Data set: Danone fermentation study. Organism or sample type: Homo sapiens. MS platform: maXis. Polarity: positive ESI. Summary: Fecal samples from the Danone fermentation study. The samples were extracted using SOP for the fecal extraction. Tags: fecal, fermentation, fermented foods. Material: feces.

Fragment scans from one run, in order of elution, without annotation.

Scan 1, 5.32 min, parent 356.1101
77.0262 | 0.052
104.9124 | 0.039
105.0356 | 0.116
149.0604 | 1.000
160.9854 | 0.073
161.1343 | 0.073
191.0669 | 0.066
199.0576 | 0.042
215.0217 | 0.043
217.0629 | 0.079
233.0302 | 0.042
257.1986 | 0.048
267.0596 | 0.120
281.0992 | 0.040
311.0861 | 0.074
331.3076 | 0.047
336.8249 | 0.042
356.1092 | 0.445

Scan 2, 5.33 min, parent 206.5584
77.0396 | 0.048
83.0594 | 0.037
105.0338 | 1.000
106.0356 | 0.094
124.0846 | 0.078
147.1155 | 0.034
150.9845 | 0.102
160.9904 | 0.065
161.0084 | 0.034
165.1141 | 0.079
179.0024 | 0.110
181.0046 | 0.031
189.1714 | 0.040
195.0475 | 0.331
197.0125 | 0.137
199.8294 | 0.045
204.0545 | 0.343

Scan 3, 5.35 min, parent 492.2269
105.0340 | 0.107
149.0591 | 0.189
179.0010 | 0.035
197.0139 | 0.052
215.0220 | 0.063
334.0968 | 1.000
335.0991 | 0.100
336.0941 | 0.035
475.1089 | 0.081
476.1074 | 0.036

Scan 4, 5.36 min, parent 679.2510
337.1055 | 0.556
338.1099 | 0.110
365.1370 | 1.000
366.1396 | 0.208
367.1481 | 0.032
677.4479 | 0.044

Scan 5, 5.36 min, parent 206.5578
95.0552 | 0.069
105.0338 | 1.000
106.0390 | 0.092
110.9911 | 0.058
119.0374 | 0.075
144.9907 | 0.078
148.0891 | 0.121
150.9826 | 0.101
160.9987 | 0.090
163.0227 | 0.081
165.1100 | 0.225
170.0029 | 0.055
178.9722 | 0.064
179.0058 | 0.211
196.0934 | 0.084
197.0144 | 0.376
197.0517 | 0.064
204.0492 | 0.162

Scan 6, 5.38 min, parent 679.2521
337.1046 | 0.578
338.1077 | 0.135
339.1018 | 0.030
365.1360 | 1.000
366.1382 | 0.271
677.4433 | 0.061

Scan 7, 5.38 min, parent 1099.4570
175.1142 | 0.060
205.1031 | 0.100
223.1555 | 0.048
337.1005 | 0.047
419.1132 | 0.040
537.2838 | 0.041
740.3260 | 0.040
800.3499 | 0.068
859.3592 | 0.074
870.2387 | 0.042
917.6165 | 0.045
971.5724 | 0.041
979.4100 | 0.072
1039.4265 | 0.096
1040.3997 | 0.047
1041.4641 | 0.057
1095.4968 | 0.062
1099.4558 | 1.000

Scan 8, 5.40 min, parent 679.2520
337.1037 | 0.552
338.1095 | 0.111
363.1202 | 0.037
365.1363 | 1.000
366.1377 | 0.214
367.1380 | 0.030
677.4313 | 0.032

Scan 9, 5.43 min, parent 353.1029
233.0779 | 1.000
234.0843 | 0.167
353.1000 | 0.843

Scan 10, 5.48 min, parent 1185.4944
169.1011 | 0.036
183.1159 | 0.039
184.1226 | 0.033
229.1247 | 0.032
506.4810 | 0.029
645.2961 | 0.046
673.9476 | 0.032
752.9310 | 0.035
945.4095 | 0.065
1005.4487 | 0.078
1006.4225 | 0.031
1065.4573 | 0.050
1066.4508 | 0.081
1125.4758 | 0.087
1126.5033 | 0.049
1127.4810 | 0.064
1183.4932 | 0.034
1185.4904 | 1.000

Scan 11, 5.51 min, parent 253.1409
81.0673 | 0.026
95.0496 | 0.030
97.0280 | 0.030
118.9212 | 0.026
129.0837 | 0.031
149.1378 | 0.037
156.1141 | 0.021
175.0619 | 0.038
191.1033 | 0.024
201.1640 | 0.028
206.0570 | 0.059
215.0405 | 0.050
219.1704 | 0.022
228.9577 | 0.038
247.0766 | 0.024
249.0651 | 0.048
250.9383 | 0.030
253.1401 | 1.000

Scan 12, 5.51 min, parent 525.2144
80.0583 | 0.044
99.0832 | 0.036
149.0624 | 0.045
157.0920 | 0.042
165.1364 | 0.036
179.0006 | 0.040
222.1682 | 0.038
261.1096 | 0.158
269.2184 | 0.032
305.1024 | 0.106
312.6707 | 0.042
335.7993 | 0.040
385.1877 | 0.029
403.1570 | 0.050
481.1870 | 0.029
522.3405 | 0.036
523.3182 | 0.031
525.2086 | 1.000

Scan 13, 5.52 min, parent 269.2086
83.0834 | 0.071
85.0646 | 0.081
128.9960 | 0.078
131.0762 | 0.065
141.0685 | 0.065
143.0050 | 0.071
169.1230 | 0.062
175.1498 | 0.062
203.0807 | 0.087
215.0234 | 0.090
222.1873 | 0.065
235.1284 | 0.096
243.2500 | 0.062
246.9873 | 0.075
250.1973 | 0.084
251.2007 | 0.118
267.1617 | 0.096
269.2082 | 1.000

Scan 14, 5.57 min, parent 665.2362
337.1050 | 0.466
338.1087 | 0.115
351.1198 | 1.000
352.1254 | 0.240

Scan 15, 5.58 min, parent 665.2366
337.1060 | 0.668
338.1075 | 0.163
351.1212 | 1.000
352.1242 | 0.235
353.1272 | 0.051

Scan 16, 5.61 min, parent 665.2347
337.1053 | 0.836
338.1094 | 0.177
339.1071 | 0.035
351.1209 | 1.000
352.1229 | 0.206
353.1304 | 0.046
663.4250 | 0.045

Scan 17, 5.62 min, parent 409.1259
121.1050 | 0.079
123.0847 | 0.082
124.0811 | 0.063
153.0895 | 0.084
195.1203 | 0.074
197.0151 | 0.071
199.1236 | 0.090
205.1223 | 0.068
215.1783 | 0.060
253.2028 | 0.060
261.0761 | 0.060
266.0369 | 0.068
280.2368 | 0.076
296.0247 | 0.074
331.8447 | 0.063
361.1438 | 0.114
407.1498 | 0.065
409.1289 | 1.000

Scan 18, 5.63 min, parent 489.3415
110.1029 | 0.033
127.1151 | 0.031
133.0710 | 0.032
155.0599 | 0.028
171.0922 | 0.036
199.1528 | 0.039
301.1589 | 0.033
309.0351 | 0.027
323.1652 | 0.028
345.0922 | 0.028
377.2031 | 0.039
417.6850 | 0.034
419.1656 | 0.028
442.2049 | 0.053
469.3753 | 0.030
487.2615 | 0.030
487.3281 | 0.043
489.3394 | 1.000

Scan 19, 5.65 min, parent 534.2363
105.0357 | 0.061
133.0856 | 0.035
149.0607 | 1.000
150.0634 | 0.055
193.0862 | 0.239
244.1843 | 0.032
285.1945 | 0.031
307.1186 | 0.490
308.1201 | 0.110
347.1107 | 0.043
498.6826 | 0.032
501.3268 | 0.032
531.2611 | 0.035
532.3576 | 0.032
534.2394 | 0.076

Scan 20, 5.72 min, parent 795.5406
147.0791 | 0.065
151.0816 | 0.063
173.1199 | 0.057
275.1989 | 0.065
298.8871 | 0.071
299.2462 | 0.085
313.1198 | 0.089
338.1035 | 0.081
429.6547 | 0.065
435.1212 | 0.065
477.2534 | 0.075
479.2926 | 0.061
511.1178 | 0.063
791.4850 | 0.089
792.5677 | 0.081
792.6041 | 0.063
793.4713 | 0.069
795.5504 | 1.000

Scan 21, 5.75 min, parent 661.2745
104.1093 | 0.082
147.0397 | 0.079
177.1214 | 0.059
192.0740 | 0.066
217.0813 | 0.077
270.8252 | 0.071
289.1172 | 0.108
291.1018 | 0.227
337.1064 | 0.362
338.1101 | 0.128
345.0671 | 0.064
345.1869 | 0.176
347.1597 | 1.000
347.7943 | 0.059
348.1683 | 0.165
396.1734 | 0.071
397.6995 | 0.066
551.0407 | 0.062

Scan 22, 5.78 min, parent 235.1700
80.0577 | 0.075
81.0672 | 0.075
105.0340 | 0.059
121.0652 | 0.082
153.0531 | 0.098
163.0829 | 0.091
168.1117 | 0.118
178.0832 | 0.072
179.1064 | 0.134
205.1256 | 0.072
215.0221 | 0.059
217.1940 | 0.141
219.0201 | 0.147
235.1719 | 1.000

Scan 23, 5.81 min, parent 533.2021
105.0340 | 0.161
163.0756 | 0.162
197.0123 | 0.040
215.0230 | 0.051
362.1289 | 1.000
363.1321 | 0.107
503.1389 | 0.223
504.1407 | 0.078

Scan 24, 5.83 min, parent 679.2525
337.1056 | 1.000
338.1094 | 0.188
365.1373 | 0.550
366.1400 | 0.128

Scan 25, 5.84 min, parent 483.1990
100.0643 | 0.058
105.0296 | 0.064
135.1262 | 0.045
209.1505 | 0.049
233.0764 | 0.096
273.1104 | 0.040
313.2870 | 0.037
339.2751 | 0.041
339.2983 | 0.057
340.2930 | 0.048
365.0138 | 0.041
365.1329 | 0.049
427.1024 | 0.044
441.5416 | 0.038
480.2063 | 0.046
481.2189 | 0.128
481.2955 | 0.067
483.1983 | 1.000

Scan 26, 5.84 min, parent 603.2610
145.0946 | 0.059
161.0942 | 0.057
233.1924 | 0.066
254.1450 | 0.059
261.0512 | 0.072
261.1112 | 0.770
262.1126 | 0.153
317.6965 | 0.072
322.8841 | 0.059
365.1355 | 1.000
366.1360 | 0.162
404.8914 | 0.070
409.3409 | 0.064
425.3395 | 0.070
535.3028 | 0.061
557.1193 | 0.066
561.3618 | 0.070
574.4496 | 0.075

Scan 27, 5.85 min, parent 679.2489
337.1051 | 1.000
338.1106 | 0.144
365.1354 | 0.579
366.1396 | 0.120

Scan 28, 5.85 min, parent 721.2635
133.0857 | 0.036
163.0764 | 0.218
365.1358 | 1.000
366.1400 | 0.238
367.1360 | 0.068
368.1438 | 0.035
379.1154 | 0.427
380.1197 | 0.161
381.1528 | 0.040
415.2411 | 0.034
709.9479 | 0.033
717.9391 | 0.033
719.4487 | 0.059

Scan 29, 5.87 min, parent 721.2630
163.0296 | 0.036
163.0721 | 0.133
323.2040 | 0.032
362.1979 | 0.035
365.0722 | 0.032
365.1362 | 1.000
366.1360 | 0.162
367.1473 | 0.043
379.1136 | 0.537
380.1201 | 0.095
409.2588 | 0.041
421.0078 | 0.043
719.5067 | 0.039

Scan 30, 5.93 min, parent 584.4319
163.0763 | 0.068
242.2842 | 1.000
243.2880 | 0.201
362.1273 | 0.258
503.1334 | 0.051
581.3667 | 0.032

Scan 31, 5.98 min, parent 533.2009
105.0330 | 0.118
149.0590 | 0.031
163.0754 | 0.185
197.0132 | 0.039
215.0224 | 0.036
301.1093 | 0.041
362.1287 | 1.000
363.1299 | 0.119
399.1121 | 0.087
503.1394 | 0.123
504.1412 | 0.031
521.1486 | 0.047

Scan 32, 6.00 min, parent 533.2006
105.0334 | 0.104
163.0759 | 0.205
179.0033 | 0.040
197.0115 | 0.035
215.0221 | 0.048
301.1090 | 0.048
362.1282 | 1.000
363.1317 | 0.132
399.1123 | 0.087
503.1372 | 0.155
504.1409 | 0.061
521.1479 | 0.042

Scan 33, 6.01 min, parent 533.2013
105.0337 | 0.107
163.0756 | 0.154
179.0017 | 0.033
197.0122 | 0.055
215.0228 | 0.040
301.1104 | 0.041
362.1285 | 1.000
363.1306 | 0.102
399.1119 | 0.080
503.1362 | 0.142
504.1439 | 0.041
521.1494 | 0.065

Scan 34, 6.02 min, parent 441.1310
101.0699 | 0.265
105.0325 | 0.206
163.0754 | 1.000
164.0799 | 0.107
343.1534 | 0.062
344.1654 | 0.037

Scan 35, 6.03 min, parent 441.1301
101.0694 | 0.116
105.0335 | 0.215
163.0749 | 1.000
164.0791 | 0.150
253.0127 | 0.033
343.1501 | 0.046
438.2750 | 0.038

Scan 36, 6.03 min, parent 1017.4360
163.0748 | 0.060
337.2018 | 0.104
339.1552 | 0.047
365.1379 | 0.182
369.1598 | 0.069
375.0439 | 0.053
497.0796 | 0.096
553.2508 | 0.104
675.2859 | 1.000
676.2903 | 0.289
677.2932 | 0.156
679.2856 | 0.047
693.3037 | 0.083
1013.6020 | 0.176
1014.1186 | 0.120
1014.6173 | 0.068
1015.1112 | 0.042
1017.4506 | 0.104

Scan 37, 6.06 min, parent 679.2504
133.0865 | 0.033
337.1053 | 0.300
338.1106 | 0.060
365.1362 | 1.000
366.1404 | 0.185
367.1461 | 0.031

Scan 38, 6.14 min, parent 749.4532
89.0591 | 0.065
133.0855 | 0.095
166.0927 | 0.021
175.0965 | 0.022
177.1114 | 0.050
221.1398 | 0.031
243.1518 | 0.021
247.2066 | 0.047
265.1636 | 0.020
291.2305 | 0.035
335.2574 | 0.021
451.2323 | 0.029
738.4614 | 0.049
738.9636 | 0.028
746.4370 | 0.021
746.9714 | 0.521
747.4733 | 0.381
749.4500 | 1.000

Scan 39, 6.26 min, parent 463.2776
85.1029 | 0.113
89.0588 | 0.057
102.0601 | 0.033
105.0503 | 0.039
133.0870 | 0.085
165.0976 | 0.031
177.1146 | 0.045
220.2133 | 0.037
389.7074 | 0.039
435.7616 | 0.031
443.3133 | 0.040
447.7229 | 0.033
452.2421 | 0.057
455.5162 | 0.032
460.7701 | 0.047
461.2071 | 0.047
461.2801 | 0.069
463.2786 | 1.000

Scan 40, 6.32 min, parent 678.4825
89.0589 | 0.135
133.0854 | 0.132
177.1100 | 0.058
184.0767 | 0.098
210.1149 | 0.036
247.2146 | 0.053
254.1506 | 0.050
291.2335 | 0.052
337.1047 | 0.618
339.1083 | 0.042
365.1371 | 1.000
366.1397 | 0.337
379.1517 | 0.073
380.1605 | 0.058
385.1766 | 0.051
646.3947 | 0.053
661.4455 | 0.101
678.4767 | 0.535

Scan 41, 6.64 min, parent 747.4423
179.0685 | 0.031
315.0990 | 0.056
389.1715 | 0.062
445.2334 | 1.000
446.2372 | 0.227
447.2406 | 0.040

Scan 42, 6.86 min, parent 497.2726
85.1036 | 0.025
125.1336 | 0.029
133.0909 | 0.048
166.1324 | 0.025
226.9257 | 0.025
338.1035 | 0.027
395.2134 | 0.040
417.1028 | 0.026
423.1712 | 0.027
423.2106 | 0.025
441.2121 | 0.052
479.4046 | 0.067
480.3600 | 0.039
494.5385 | 0.025
494.5637 | 0.028
495.3517 | 0.067
495.5688 | 0.067
497.2733 | 1.000

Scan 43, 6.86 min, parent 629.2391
90.0623 | 0.038
133.0893 | 0.041
163.0733 | 0.034
164.0800 | 0.034
189.0129 | 0.037
261.1100 | 0.238
262.1163 | 0.036
285.2881 | 0.053
311.2570 | 0.037
325.2029 | 0.113
326.2035 | 0.039
337.1058 | 0.088
338.1117 | 0.040
409.1270 | 0.155
410.1273 | 0.046
507.2032 | 0.095
508.2028 | 0.035
629.2356 | 1.000

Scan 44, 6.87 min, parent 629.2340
133.0885 | 0.025
157.1020 | 0.014
163.0769 | 0.021
212.0122 | 0.014
261.1122 | 0.126
262.1176 | 0.023
325.2012 | 0.063
337.1172 | 0.019
338.1198 | 0.027
409.1263 | 0.143
410.1263 | 0.041
416.2477 | 0.017
507.1970 | 0.036
611.4595 | 0.024
626.4419 | 0.015
627.3967 | 0.015
627.4546 | 0.015
629.2371 | 1.000

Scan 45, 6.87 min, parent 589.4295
97.1051 | 0.022
109.0331 | 0.025
211.1677 | 0.029
249.1092 | 0.018
273.1933 | 0.023
295.2285 | 0.022
311.2482 | 0.020
320.2385 | 0.019
337.1027 | 0.026
360.1636 | 0.021
399.2932 | 0.020
430.3456 | 0.029
569.4574 | 0.020
586.5102 | 0.021
587.3028 | 0.020
587.3417 | 0.036
587.4130 | 0.044
589.4304 | 1.000

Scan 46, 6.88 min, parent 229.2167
81.0711 | 0.073
83.0854 | 0.058
84.0966 | 0.078
85.1015 | 0.073
86.0979 | 0.058
89.0634 | 0.104
95.0868 | 0.056
97.1022 | 0.064
101.0558 | 0.047
103.0743 | 0.147
131.1059 | 0.073
144.1732 | 0.056
151.1456 | 0.044
165.1676 | 0.049
192.9089 | 0.053
202.1913 | 0.058
205.1742 | 0.051
229.2184 | 1.000

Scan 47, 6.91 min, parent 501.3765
115.0739 | 0.015
121.0285 | 0.014
123.0311 | 0.015
131.0019 | 0.017
189.0981 | 0.011
197.2306 | 0.016
249.1457 | 0.014
262.0470 | 0.012
353.3946 | 0.012
395.7366 | 0.012
396.2256 | 0.014
438.1638 | 0.012
457.2744 | 0.012
484.4162 | 0.011
485.3616 | 0.013
498.3377 | 0.011
499.3687 | 0.132
501.3770 | 1.000

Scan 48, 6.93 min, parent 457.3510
133.0635 | 0.017
137.1354 | 0.017
149.1304 | 0.031
151.0729 | 0.021
163.0283 | 0.017
168.0788 | 0.017
225.2181 | 0.017
227.1875 | 0.018
283.9627 | 0.024
311.2615 | 0.017
337.1002 | 0.040
397.3058 | 0.020
430.6960 | 0.020
442.3104 | 0.019
454.3469 | 0.016
455.2327 | 0.021
455.3367 | 0.035
457.3508 | 1.000

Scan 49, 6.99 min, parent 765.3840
233.2807 | 0.035
337.1070 | 0.264
338.1040 | 0.059
451.2659 | 1.000
452.2699 | 0.310
453.2690 | 0.037
761.4625 | 0.054
763.4833 | 0.034
763.5272 | 0.032

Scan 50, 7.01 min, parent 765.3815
133.1039 | 0.054
174.8040 | 0.061
194.9991 | 0.051
319.2442 | 0.046
337.0363 | 0.051
337.0695 | 0.056
337.1034 | 0.455
338.1087 | 0.151
451.2672 | 1.000
452.2703 | 0.403
453.2645 | 0.054
547.4134 | 0.051
761.5576 | 0.048
761.9977 | 0.065
762.4455 | 0.062
762.5652 | 0.049
763.4340 | 0.062
763.6116 | 0.092

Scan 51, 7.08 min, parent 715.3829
337.1040 | 1.000
338.1108 | 0.172
339.1140 | 0.035
401.2666 | 0.110
615.4234 | 0.104

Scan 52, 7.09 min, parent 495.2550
97.1005 | 0.056
133.0808 | 0.074
137.0904 | 0.062
142.9532 | 0.058
151.1461 | 0.065
155.0035 | 0.100
164.9297 | 0.065
210.1196 | 0.076
219.1102 | 0.058
268.1278 | 0.074
269.1855 | 0.062
383.1181 | 0.107
439.1825 | 0.144
479.4016 | 0.132
480.4004 | 0.076
493.1974 | 0.058
493.3458 | 0.137
495.2572 | 1.000

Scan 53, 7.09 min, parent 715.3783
203.0529 | 0.032
337.1041 | 1.000
337.7804 | 0.031
338.1100 | 0.084
365.1254 | 0.033
401.2667 | 0.121
402.2686 | 0.049
547.3211 | 0.031
615.4285 | 0.155
616.4292 | 0.093
618.3207 | 0.046
712.4955 | 0.036
713.3616 | 0.038
713.4073 | 0.036
715.3746 | 0.035

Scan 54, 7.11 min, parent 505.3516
136.0511 | 0.086
155.1037 | 0.083
163.0776 | 0.089
219.1223 | 0.080
249.0779 | 0.074
266.8815 | 0.151
276.1856 | 0.086
321.2327 | 0.077
331.0457 | 0.080
331.2703 | 0.086
455.2115 | 0.100
457.2881 | 0.126
458.2838 | 0.077
502.1988 | 0.080
502.3767 | 0.386
503.2958 | 0.111
503.3739 | 0.226
505.3564 | 1.000

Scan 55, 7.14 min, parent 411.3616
95.0845 | 0.149
95.9680 | 0.087
99.0783 | 0.102
119.0518 | 0.096
123.1193 | 0.087
137.1266 | 0.087
146.1167 | 0.084
149.0585 | 0.164
157.1021 | 0.075
163.0750 | 0.072
216.0233 | 0.075
217.1075 | 0.119
240.1948 | 0.090
272.0228 | 0.075
315.2591 | 0.087
393.3420 | 0.081
394.3546 | 0.096
411.3650 | 1.000

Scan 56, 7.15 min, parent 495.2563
105.0318 | 0.043
115.0776 | 0.039
133.0924 | 0.038
155.0051 | 0.040
205.0938 | 0.034
221.1519 | 0.041
283.1754 | 0.055
307.1053 | 0.050
363.1747 | 0.041
364.1725 | 0.036
383.1373 | 0.058
439.1966 | 0.083
463.3077 | 0.033
475.2853 | 0.032
479.3790 | 0.042
479.4119 | 0.050
493.3130 | 0.068
495.2561 | 1.000

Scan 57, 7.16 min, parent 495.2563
89.0118 | 0.038
89.0578 | 0.097
90.0626 | 0.036
164.0830 | 0.045
253.0545 | 0.050
283.1736 | 0.069
284.1728 | 0.037
364.1795 | 0.084
383.1464 | 0.093
439.1381 | 0.037
439.1888 | 0.071
439.2557 | 0.035
440.2003 | 0.035
475.3005 | 0.045
479.4066 | 0.097
492.3485 | 0.045
493.3344 | 0.149
495.2573 | 1.000

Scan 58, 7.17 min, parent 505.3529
81.0313 | 0.037
101.0597 | 0.066
142.9460 | 0.032
201.0398 | 0.037
215.9448 | 0.032
337.2301 | 0.036
391.2109 | 0.035
411.0076 | 0.033
445.3090 | 0.035
457.3003 | 0.043
478.2794 | 0.032
481.0732 | 0.043
490.4113 | 0.033
501.1620 | 0.033
502.3827 | 0.183
503.2819 | 0.118
503.3331 | 0.045
505.3482 | 1.000

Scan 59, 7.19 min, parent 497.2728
93.0691 | 0.012
99.0788 | 0.014
101.0617 | 0.011
283.1799 | 0.025
360.9364 | 0.012
365.1946 | 0.013
385.1417 | 0.022
386.1446 | 0.025
400.6782 | 0.014
439.1986 | 0.014
441.2130 | 0.149
442.2032 | 0.039
483.3618 | 0.024
493.5314 | 0.013
494.5672 | 0.054
495.2586 | 0.135
495.3323 | 0.099
497.2735 | 1.000

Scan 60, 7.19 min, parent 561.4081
99.0785 | 0.085
105.0565 | 0.103
108.0853 | 0.088
117.0919 | 0.540
136.0781 | 0.091
145.1069 | 0.103
150.1394 | 0.100
174.1078 | 0.100
175.1340 | 0.533
223.0636 | 0.133
233.1751 | 0.339
261.1085 | 0.091
277.1966 | 0.115
367.2844 | 0.106
451.7079 | 0.112
527.4225 | 0.088
540.4198 | 0.109
559.3896 | 1.000

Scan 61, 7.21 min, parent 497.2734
89.0631 | 0.054
103.0666 | 0.057
133.0863 | 0.049
207.1487 | 0.062
210.1129 | 0.057
269.1373 | 0.057
365.1941 | 0.265
385.1587 | 0.092
441.2145 | 0.165
442.2097 | 0.129
459.3520 | 0.066
494.3192 | 0.062
494.5733 | 0.125
495.2585 | 0.655
495.3405 | 0.072
495.3846 | 0.068
495.5705 | 0.100
497.2721 | 1.000

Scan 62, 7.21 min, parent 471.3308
99.0806 | 0.045
142.9475 | 0.056
173.1266 | 0.045
185.0071 | 0.096
203.0198 | 0.072
213.0043 | 0.071
214.1070 | 0.039
251.0520 | 0.098
261.1906 | 0.038
281.2898 | 0.046
287.0749 | 0.086
303.2005 | 0.058
325.1329 | 0.062
363.1721 | 0.073
419.2347 | 0.084
469.3098 | 0.095
469.3562 | 0.075
471.3335 | 1.000

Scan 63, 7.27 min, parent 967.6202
87.0429 | 0.043
193.1046 | 0.039
198.0849 | 0.042
201.1302 | 0.046
203.0518 | 0.068
241.0981 | 0.070
531.3083 | 0.039
531.7610 | 0.063
542.8647 | 0.046
615.4012 | 0.039
921.6223 | 0.141
922.6231 | 0.066
922.7458 | 0.052
963.6555 | 0.101
964.6376 | 0.064
965.0374 | 0.045
965.1031 | 0.040
967.6139 | 1.000

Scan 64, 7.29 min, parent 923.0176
229.9214 | 0.083
245.9366 | 0.051
246.9234 | 0.061
247.9340 | 0.168
299.9288 | 0.043
321.9311 | 0.116
433.9442 | 0.058
451.9637 | 0.039
453.9539 | 0.066
543.9596 | 0.041
545.9578 | 0.097
565.9644 | 0.264
657.9657 | 0.039
677.9735 | 0.422
678.9733 | 0.053
789.9891 | 0.577
790.9980 | 0.112
923.0135 | 1.000

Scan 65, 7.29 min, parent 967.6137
87.0449 | 0.072
143.0845 | 0.052
157.0987 | 0.046
278.9693 | 0.053
295.2279 | 0.049
337.1040 | 0.056
365.1252 | 0.043
404.2865 | 0.059
539.5245 | 0.042
573.3712 | 0.042
628.3300 | 0.055
864.5586 | 0.048
873.8015 | 0.043
921.6194 | 0.089
955.5226 | 0.047
963.6343 | 0.053
965.4684 | 0.054
967.6214 | 1.000

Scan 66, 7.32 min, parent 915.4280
179.0673 | 0.040
259.0341 | 0.036
315.0979 | 0.107
499.2425 | 0.034
527.2401 | 0.055
545.2521 | 0.036
601.3116 | 1.000
602.3143 | 0.302
603.3173 | 0.070
789.9886 | 0.038

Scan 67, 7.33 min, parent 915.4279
179.0700 | 0.048
259.0371 | 0.035
315.0959 | 0.089
499.2377 | 0.035
527.2401 | 0.033
601.3113 | 1.000
602.3157 | 0.298
603.3177 | 0.047
677.9755 | 0.040
789.9882 | 0.045

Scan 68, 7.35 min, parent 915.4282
179.0678 | 0.047
259.0340 | 0.075
315.0971 | 0.088
471.1765 | 0.032
499.2478 | 0.045
527.2458 | 0.042
545.2495 | 0.034
601.3123 | 1.000
602.3134 | 0.344
603.3182 | 0.083

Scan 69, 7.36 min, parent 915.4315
179.0683 | 0.034
259.0363 | 0.053
315.0968 | 0.100
527.2386 | 0.047
545.2476 | 0.050
601.3109 | 1.000
602.3154 | 0.250
603.3178 | 0.059
677.9692 | 0.036
789.9932 | 0.045

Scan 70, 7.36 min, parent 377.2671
111.1184 | 0.060
150.0661 | 0.051
175.9707 | 0.066
177.1250 | 0.058
195.1225 | 0.040
227.1924 | 0.062
276.1838 | 0.082
318.6720 | 0.046
321.2117 | 0.046
335.2662 | 0.040
337.1046 | 0.049
354.8143 | 0.049
362.2583 | 0.038
377.2691 | 1.000

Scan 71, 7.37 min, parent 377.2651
97.0996 | 0.085
98.1037 | 0.057
145.1025 | 0.072
149.0625 | 0.041
165.9342 | 0.052
179.0862 | 0.064
205.1978 | 0.057
221.1847 | 0.057
255.1390 | 0.077
261.1902 | 0.103
285.0910 | 0.067
306.8635 | 0.044
307.0869 | 0.059
341.2731 | 0.044
343.2039 | 0.044
352.0668 | 0.093
357.2346 | 0.044
377.2684 | 1.000

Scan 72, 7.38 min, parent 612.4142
117.0972 | 0.063
183.1248 | 0.073
187.1153 | 0.077
301.2247 | 0.063
337.0956 | 0.136
357.2731 | 0.063
399.2334 | 0.071
411.3666 | 0.161
412.3561 | 0.082
429.3863 | 0.096
561.2471 | 0.065
580.4378 | 0.073
609.3163 | 0.067
609.3593 | 0.092
609.4173 | 0.077
609.6292 | 0.075
610.3278 | 0.071
612.4163 | 1.000

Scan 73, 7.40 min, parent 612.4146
116.0709 | 0.053
117.0952 | 0.086
127.1510 | 0.058
233.1750 | 0.055
273.1933 | 0.055
280.2407 | 0.051
315.1503 | 0.048
395.2495 | 0.051
447.2926 | 0.087
545.4082 | 0.058
601.4188 | 0.083
608.8865 | 0.089
609.3016 | 0.056
609.3794 | 0.051
609.9495 | 0.063
610.3046 | 0.063
610.6408 | 0.070
612.4180 | 1.000

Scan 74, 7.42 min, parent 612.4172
117.0886 | 0.045
133.0836 | 0.042
155.1073 | 0.034
167.0976 | 0.041
186.1230 | 0.049
215.1432 | 0.039
270.2282 | 0.042
291.2113 | 0.045
302.6965 | 0.039
317.1758 | 0.052
328.8578 | 0.036
389.2651 | 0.044
430.2093 | 0.037
601.4218 | 0.090
609.3983 | 0.089
609.9409 | 0.073
610.4543 | 0.042
612.4164 | 1.000
